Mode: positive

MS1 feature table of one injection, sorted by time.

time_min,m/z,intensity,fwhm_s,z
6.32,363.106,5.2e1,4,-
6.32,366.037,4.3e1,3,-
6.33,408.991,1.2e2,4,-
6.33,163.112,6.9e1,3,-
6.33,421.185,6.3e1,3,-
6.33,631.282,6.5e1,4,-
6.33,507.186,3.8e1,4,-
6.34,596.129,4.1e1,5,1
6.37,186.976,7.5e1,3,-
6.38,125.966,7.3e1,209,-
6.38,679.301,3.6e1,5,-
6.39,142.990,4.4e1,14,-
6.40,140.995,9.0e1,43,-
6.40,149.935,7.5e1,26,-
6.40,111.520,4.1e1,6,-
6.41,112.017,1.1e2,20,-
6.42,140.952,7.9e1,4,-
6.44,186.983,7.4e1,3,-
6.44,114.960,4.4e1,15,-
6.44,559.204,5.7e1,7,-
6.48,124.963,3.6e1,8,-
6.50,191.145,4.8e1,4,-
6.52,158.961,9.0e1,5,-
6.52,142.992,4.4e1,5,-
6.53,147.936,9.7e1,54,-
6.53,141.960,7.1e1,14,-
6.60,154.968,8.7e1,129,-
6.60,142.990,4.7e1,3,-
6.64,663.275,1.2e2,4,1
6.65,140.954,1.1e2,74,-
6.65,495.222,5.3e1,4,1
6.66,422.181,5.3e1,3,-
6.66,114.961,5.0e1,25,-
6.66,647.274,5.5e1,4,-
6.67,493.085,7.7e1,3,-
6.67,206.069,3.4e1,4,-
6.68,141.962,6.1e1,4,-
6.68,495.083,4.1e1,3,-
6.70,182.963,6.7e1,57,-
6.70,149.024,4.7e1,54,-
